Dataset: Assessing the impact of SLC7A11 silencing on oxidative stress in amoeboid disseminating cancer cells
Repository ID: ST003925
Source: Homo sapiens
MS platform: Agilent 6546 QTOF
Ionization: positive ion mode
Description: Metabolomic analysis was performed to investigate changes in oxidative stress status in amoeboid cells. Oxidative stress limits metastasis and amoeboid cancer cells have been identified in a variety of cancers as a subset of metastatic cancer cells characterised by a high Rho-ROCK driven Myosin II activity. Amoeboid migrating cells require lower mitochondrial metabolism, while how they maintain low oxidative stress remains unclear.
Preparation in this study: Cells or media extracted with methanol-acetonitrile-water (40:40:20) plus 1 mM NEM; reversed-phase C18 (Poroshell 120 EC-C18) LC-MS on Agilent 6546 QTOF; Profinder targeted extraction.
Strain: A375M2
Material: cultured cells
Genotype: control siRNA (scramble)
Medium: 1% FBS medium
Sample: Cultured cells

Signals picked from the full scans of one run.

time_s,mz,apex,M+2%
961,277.139,5.4e3,-
961,247.177,5.4e3,-
961,773.270,5.2e3,-
962,554.368,6.3e3,-
962,416.408,5.1e3,-
963,467.157,2.6e4,-
963,338.267,1.2e4,-
963,445.175,5.0e3,-
964,244.226,1.1e4,-
965,294.239,9.5e3,-
966,402.319,1.8e4,-
966,329.315,1.4e4,-
966,389.182,1.1e4,-
967,102.091,2.2e4,-
967,363.297,1.1e4,-
967,288.288,7.1e3,-
967,172.169,5.8e3,-
967,405.155,5.7e3,-
968,273.145,5.0e3,-
969,563.374,1.6e4,-
969,296.182,1.0e4,-
969,469.180,5.1e3,-
969,214.927,4.9e3,-
970,648.224,2.6e4,12
970,337.320,1.8e4,-
970,664.198,5.9e3,-
970,251.125,5.6e3,-
971,341.387,1.5e4,-
971,242.283,9.2e3,-
972,410.372,2.0e4,-
972,554.368,6.0e3,-
972,268.263,5.7e3,-
972,217.103,5.5e3,-
973,551.208,6.7e3,-
973,210.124,5.6e3,-
973,425.132,5.0e3,-
975,277.251,2.6e4,-
975,389.282,5.9e3,-
975,342.389,5.6e3,-
976,774.273,1.3e4,-
976,789.245,7.0e3,-
976,379.262,5.6e3,-
977,309.083,1.0e4,-
978,270.278,2.6e4,-
978,121.977,6.5e3,-
979,538.249,1.5e4,-
979,337.124,9.2e3,-
980,380.325,8.2e3,-
981,283.273,1.2e4,-
981,450.306,5.9e3,-
982,455.223,2.6e4,-
982,628.197,1.0e4,-
982,555.392,5.2e3,-
983,773.271,2.5e4,-
983,271.187,2.3e4,-
983,486.164,2.1e4,-
983,502.141,7.2e3,-
984,299.304,7.1e3,-
985,302.304,1.4e4,-
985,298.345,1.1e4,-
985,348.325,8.5e3,-
985,293.134,7.9e3,-
985,417.280,5.4e3,-
985,332.329,4.9e3,-
986,402.355,5.6e3,-
986,217.104,5.6e3,-
986,320.293,4.9e3,-
987,355.330,2.2e4,-
987,329.315,1.7e4,-
987,369.342,1.1e4,-
987,310.158,1.1e4,-
987,430.245,8.7e3,-
987,228.267,6.9e3,-
988,351.298,1.6e4,-
988,268.262,1.2e4,-
988,323.267,1.1e4,-
988,337.137,6.4e3,-
988,346.308,5.8e3,-
989,313.320,1.3e4,-
989,113.059,9.5e3,-
990,277.178,1.6e4,-
990,258.278,9.2e3,-
990,262.142,7.7e3,-
991,227.126,8.6e3,-
991,396.259,7.8e3,-
991,244.262,7.6e3,-
991,475.127,5.7e3,-
991,333.135,5.6e3,-
991,195.100,5.5e3,-
991,135.080,5.5e3,-
991,167.106,5.4e3,-
991,590.452,5.1e3,-
992,107.085,9.2e3,-
992,398.275,4.9e3,-
993,415.406,1.3e4,-
994,437.233,5.5e3,-
995,301.255,1.0e4,-
995,272.294,1.0e4,-
996,113.059,5.8e3,-
997,570.364,7.3e3,-
997,628.196,6.1e3,-
998,316.320,6.7e3,-
999,282.278,1.1e4,-
999,505.377,5.5e3,-
999,489.162,4.9e3,-
1001,435.212,6.7e3,33
1001,286.309,5.1e3,-
1002,504.375,1.7e4,-
1002,489.301,1.0e4,-
1002,419.238,1.0e4,-
1002,555.388,9.1e3,-
1002,321.238,7.0e3,-
1002,395.236,5.9e3,-
1002,351.213,5.7e3,-
1002,411.231,5.5e3,-
1002,437.191,5.5e3,-
1003,409.145,9.4e3,-
1004,169.121,1.6e4,-
1004,229.142,1.3e4,-
1004,109.101,1.0e4,-
1004,197.116,7.9e3,-
1004,137.095,7.5e3,-
1005,769.300,1.6e4,-
1005,323.304,7.2e3,-
1005,785.274,6.8e3,-
1005,337.161,5.3e3,-
1005,307.186,5.3e3,-
1006,270.278,1.8e4,-
1006,268.272,7.8e3,-
1006,226.252,5.8e3,-
1006,273.223,5.6e3,-
1006,266.283,4.9e3,-
1007,447.125,1.1e4,-
1007,898.317,7.0e3,-
1007,783.566,4.9e3,-
1008,103.955,2.0e4,-
1008,382.341,1.2e4,-
1008,348.324,1.1e4,-
1008,429.077,7.1e3,-
1008,451.058,5.5e3,-
1008,309.166,5.2e3,-
1009,395.257,2.2e4,-
1009,531.405,1.7e4,-
1009,100.075,7.7e3,-
1009,287.096,7.6e3,-
1009,339.249,7.3e3,-
1009,105.033,5.9e3,-
1009,319.223,5.9e3,-
1009,367.330,5.4e3,-
1009,464.383,5.0e3,-
1010,569.361,1.9e4,-
1010,299.181,1.1e4,-
1010,628.199,5.7e3,-
1010,172.169,4.9e3,-
1011,286.273,1.1e4,-
1011,267.278,1.1e4,-
1011,303.228,8.7e3,-
1011,335.217,8.4e3,-
1011,532.436,5.7e3,-
1012,397.272,1.3e4,-
1012,387.233,7.9e3,-
1012,413.265,7.3e3,-
1012,532.409,7.0e3,-
1012,431.260,6.3e3,-
1012,293.208,5.3e3,-
1013,369.346,2.5e4,-
1013,300.288,1.1e4,-
1013,281.246,9.8e3,-
1013,149.023,9.7e3,-
1013,245.077,8.9e3,-
1013,619.197,7.9e3,-
1013,445.181,7.2e3,-
1013,322.271,5.9e3,-
1013,355.330,5.6e3,-
1014,228.267,1.6e4,-
1014,350.986,9.4e3,-
1014,272.294,7.6e3,-
1014,346.310,7.2e3,-
1014,348.989,6.9e3,-
1015,417.142,2.6e4,-
1015,419.157,1.5e4,-
1015,395.159,7.3e3,-
1017,339.577,2.0e4,-
1017,349.137,9.5e3,-
1017,671.493,7.3e3,-
1017,293.068,6.5e3,-
1017,340.670,6.3e3,-
1017,423.135,6.2e3,-
1017,643.341,5.5e3,-
1017,553.091,5.1e3,-
1018,290.283,2.4e4,-
1018,339.685,1.3e4,-
1018,226.262,1.2e4,-
1018,339.770,7.6e3,-
1018,339.817,6.5e3,-
1018,278.283,6.0e3,-
1019,341.436,2.3e4,-
1019,339.644,1.9e4,-
1019,339.665,1.6e4,-
1019,713.639,1.5e4,42
1019,340.161,1.2e4,-
1019,268.298,1.1e4,-
1019,310.309,1.0e4,-
1019,339.715,9.2e3,-
1019,127.122,9.1e3,-
1019,339.921,9.1e3,-
1019,340.581,8.7e3,-
1019,339.966,8.5e3,-
1019,271.292,8.3e3,-
1019,339.827,8.3e3,-
1019,339.780,7.9e3,-
1019,339.988,7.8e3,-
1019,339.945,7.8e3,-
1019,340.057,7.6e3,-
1019,340.010,7.2e3,-
1019,339.899,7.1e3,-
1019,240.268,6.0e3,-
1019,110.096,5.7e3,-
1019,339.906,5.4e3,-
1020,256.262,2.0e4,-
1020,361.317,1.8e4,-
1020,340.224,1.5e4,-
1020,340.171,1.3e4,-
1020,340.180,1.1e4,-
1020,224.236,1.0e4,-
1020,340.604,8.9e3,-
1020,339.851,8.8e3,-
1020,340.081,7.9e3,-
1020,339.833,7.6e3,-
1020,339.892,7.2e3,-
1020,126.091,6.6e3,-
1020,339.928,5.5e3,-
1021,515.280,2.4e4,-
1021,232.111,1.4e4,-
1021,339.738,1.1e4,-
1021,339.872,1.0e4,-
1021,252.267,1.0e4,-
1021,339.757,8.3e3,-
1021,108.080,6.1e3,-
1021,340.690,5.7e3,-
1022,339.703,8.6e3,-
1022,808.583,5.4e3,-
1023,326.377,9.9e3,-
1023,621.414,6.4e3,-
1024,255.231,1.3e4,-
1024,587.301,8.7e3,-
1024,288.920,5.9e3,-
1025,369.186,2.4e4,-
1025,519.173,1.2e4,-
1025,403.197,9.7e3,-
1025,105.953,9.3e3,-
1025,209.153,7.4e3,-
1025,298.346,6.8e3,-
1025,808.578,6.0e3,-
1026,316.319,2.2e4,-
1026,365.312,1.5e4,-
1026,298.309,1.4e4,-
1026,277.176,1.1e4,-
1026,324.361,1.0e4,-
1026,468.377,8.5e3,-
1026,231.134,7.6e3,-
1026,343.331,5.4e3,-
1027,490.359,1.6e4,-
1027,429.181,1.5e4,-
1027,393.307,1.2e4,-
1027,338.260,7.4e3,-
1027,427.164,7.1e3,-
1027,537.207,7.1e3,-
1027,372.309,6.9e3,-
1027,511.249,6.1e3,-
1028,371.325,1.2e4,-
1029,515.354,1.0e4,-
1029,493.372,6.4e3,-
1029,335.217,6.1e3,-
1030,264.898,9.0e3,-
1030,309.091,5.2e3,-
1031,416.350,1.2e4,-
1031,513.264,9.0e3,-
1033,898.315,6.7e3,-
1034,456.197,8.9e3,-
1034,380.254,6.6e3,-
1034,311.324,5.4e3,-
1034,291.155,5.2e3,-
1035,283.261,6.3e3,-
1035,302.304,6.0e3,-
1035,786.601,5.4e3,-
1035,399.268,5.3e3,-
1037,319.056,1.7e4,20
1037,448.348,9.0e3,-
1037,423.196,7.7e3,-
1037,503.339,5.1e3,-
1038,256.299,1.7e4,-
1038,315.155,1.6e4,-
1038,265.178,1.4e4,-
1038,507.196,1.1e4,-
1038,546.376,5.3e3,-
1039,412.352,1.9e4,-
1039,372.309,8.1e3,-
1039,551.178,6.3e3,-
1039,351.195,5.6e3,-
1039,450.307,4.9e3,-
1040,255.231,1.2e4,-
1041,474.258,2.1e4,-
1041,460.267,1.4e4,-
1041,119.085,1.3e4,-
1041,225.147,1.0e4,-
1041,281.136,8.9e3,-
1041,400.340,7.1e3,-
1041,293.293,7.0e3,-
1041,261.144,6.3e3,-
1041,432.236,6.0e3,-
1043,391.327,9.8e3,-
1043,285.106,9.2e3,-
1043,323.182,6.1e3,-
1044,339.299,1.2e4,-
1044,337.320,1.1e4,-
1044,562.465,9.4e3,-
1044,123.080,6.1e3,-
1044,369.345,5.5e3,-
1045,474.412,1.2e4,-
1045,317.293,7.5e3,-
1045,434.349,7.3e3,-
1046,650.517,1.0e4,-
1046,606.491,1.0e4,-
1046,340.369,9.3e3,-
1046,305.170,7.6e3,-
1047,518.439,1.2e4,-
1047,439.227,8.8e3,-
1047,220.205,7.2e3,-
1047,467.188,6.0e3,-
1047,694.543,5.6e3,-
1048,329.134,2.3e4,-
1048,327.176,1.2e4,-
1048,410.372,9.1e3,-
1048,787.598,5.0e3,-
1049,256.299,1.6e4,-
1049,388.340,1.5e4,-
1049,409.341,1.2e4,-
1049,595.263,6.9e3,-
1049,267.298,6.1e3,-
1050,251.125,6.5e3,-
1051,359.304,2.6e4,-
1051,433.340,1.6e4,-
1051,334.309,8.5e3,-
1051,400.340,4.9e3,-
1052,393.150,1.4e4,-
1052,735.518,5.8e3,-
1052,373.277,5.5e3,-
1052,685.431,5.3e3,-
1052,295.187,5.1e3,-
1053,339.119,2.0e4,-
1053,529.355,1.7e4,-
1053,227.126,1.6e4,-
1053,270.314,1.2e4,-
1053,339.153,1.2e4,-
1053,269.148,1.1e4,-
1053,105.069,1.0e4,-
1053,109.101,6.0e3,-
1053,301.163,5.0e3,-
1054,167.106,2.3e4,-
1054,448.215,1.4e4,-
1054,191.106,7.6e3,-
1054,117.069,7.4e3,-
1054,325.319,5.5e3,-
1054,153.090,5.2e3,-
1054,332.944,5.0e3,-
1055,359.145,2.1e4,-
1055,468.306,1.6e4,-
1055,490.289,1.5e4,-
1055,329.228,9.2e3,-
1055,330.947,7.3e3,-
1056,104.106,1.3e4,-
1056,415.406,1.2e4,-
1056,305.282,1.1e4,-
1056,191.142,1.1e4,-
1056,271.077,9.4e3,-
1056,304.311,9.0e3,-
1056,337.319,7.3e3,-
1057,325.095,7.3e3,-
1057,347.304,5.4e3,-
1057,787.600,5.1e3,-
1057,349.196,5.1e3,-
1057,396.164,4.9e3,-
1058,256.262,1.4e4,-
1058,370.329,1.0e4,-
1058,963.500,8.3e3,-
1058,355.173,6.2e3,-
1059,335.218,1.7e4,-
1059,351.176,1.3e4,-
1059,313.234,6.0e3,-
1059,425.155,5.4e3,-
1060,194.117,1.5e4,-
1060,286.879,7.6e3,-
1060,269.246,5.6e3,-
1061,343.150,1.3e4,-
1061,241.153,8.6e3,-
1061,279.192,5.4e3,-
1062,319.310,1.5e4,-
1062,487.358,6.6e3,-
1062,265.141,5.6e3,-
